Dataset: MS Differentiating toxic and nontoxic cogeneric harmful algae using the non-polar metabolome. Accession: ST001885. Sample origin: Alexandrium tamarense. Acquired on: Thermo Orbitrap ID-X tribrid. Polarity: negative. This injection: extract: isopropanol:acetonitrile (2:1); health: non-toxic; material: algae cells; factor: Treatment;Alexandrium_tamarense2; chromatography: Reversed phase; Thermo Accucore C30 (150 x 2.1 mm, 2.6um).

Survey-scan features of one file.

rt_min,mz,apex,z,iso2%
0.76,264.868,3.5e5,-,-
0.76,369.879,3.5e5,-,-
0.76,270.799,3.2e5,-,-
0.76,206.908,3.2e5,-,-
0.76,458.861,2.7e5,-,-
0.76,314.794,2.6e5,-,-
0.76,316.791,2.3e5,-,-
0.76,472.831,2.1e5,-,-
0.76,331.918,2.1e5,-,-
0.76,268.862,2.0e5,-,-
0.76,470.834,2.0e5,-,-
0.76,481.863,1.8e5,-,-
0.76,222.969,1.5e5,-,-
0.76,286.922,1.5e5,-,-
0.77,248.865,4.2e5,-,-
0.77,310.860,3.0e5,-,-
0.77,216.981,2.7e5,-,-
0.77,266.804,2.5e5,-,-
0.77,208.906,2.1e5,-,-
0.77,210.842,1.9e5,-,-
0.79,295.095,1.1e6,-,-
0.79,401.107,9.2e5,-,-
0.79,291.065,8.8e5,-,-
0.79,713.474,8.7e5,-,-
0.79,339.103,7.6e5,-,-
0.79,325.106,5.5e5,-,-
0.79,487.306,5.1e5,-,-
0.79,281.061,4.6e5,-,-
0.79,265.049,4.3e5,-,-
0.79,267.065,3.9e5,-,-
0.79,253.085,3.6e5,-,-
0.79,297.093,3.0e5,-,-
0.80,309.075,1.2e6,-,-
0.80,351.085,1.2e6,-,-
0.80,457.133,1.1e6,-,-
0.80,273.960,1.1e6,-,-
0.80,367.116,9.8e5,-,-
0.80,323.108,9.5e5,-,-
0.80,443.154,9.3e5,-,-
0.80,307.059,9.2e5,-,-
0.80,345.130,9.2e5,-,-
0.80,471.149,8.7e5,-,-
0.80,329.038,7.7e5,-,-
0.80,443.117,6.6e5,-,-
0.80,337.087,6.5e5,-,-
0.80,413.107,6.2e5,-,-
0.80,259.083,5.9e5,-,-
0.80,263.070,4.8e5,-,-
0.80,515.176,4.4e5,-,-
0.80,277.049,4.3e5,-,-
0.80,383.096,4.2e5,-,-
0.80,305.044,3.6e5,-,-
0.80,255.088,1.3e6,-,-
0.80,429.138,1.2e6,-,-
0.80,403.161,1.2e6,-,-
0.80,347.090,1.2e6,-,-
0.80,273.099,1.2e6,-,-
0.80,409.127,1.2e6,-,-
0.80,371.135,1.2e6,-,-
0.80,274.957,1.1e6,-,-
0.80,327.108,1.1e6,-,-
0.80,353.137,8.9e5,-,-
0.80,241.072,8.4e5,-,-
0.80,279.101,8.1e5,-,-
0.80,393.096,7.9e5,-,-
0.80,389.145,7.4e5,-,-
0.80,437.122,7.4e5,-,-
0.80,367.098,6.9e5,-,-
0.80,185.082,6.2e5,-,-
0.80,723.503,6.0e5,-,-
0.80,319.059,5.8e5,-,-
0.80,363.103,5.7e5,-,-
0.80,331.095,4.9e5,-,-
0.81,325.129,1.3e6,-,-
0.81,465.154,1.3e6,-,-
0.81,333.111,1.2e6,-,-
0.81,327.041,1.2e6,-,-
0.81,305.080,1.2e6,-,-
0.81,315.108,1.2e6,-,-
0.81,341.124,1.2e6,-,-
0.81,229.108,1.0e6,-,-
0.81,445.172,1.0e6,-,-
0.81,269.104,9.9e5,-,-
0.81,441.177,9.1e5,-,-
0.81,422.167,9.1e5,-,-
0.81,447.188,8.9e5,-,-
0.81,403.117,8.5e5,-,-
0.81,375.129,8.5e5,-,-
0.81,195.103,8.3e5,-,-
0.81,411.161,8.3e5,-,-
0.81,541.230,8.2e5,-,-
0.81,441.138,7.9e5,-,-
0.81,345.119,7.7e5,-,-
0.81,357.119,7.6e5,-,-
0.81,423.124,7.6e5,-,-
0.81,395.111,7.3e5,-,-
0.81,497.204,7.2e5,-,-
0.81,503.170,6.9e5,-,-
0.81,389.101,6.8e5,-,-
0.81,379.098,6.3e5,-,-
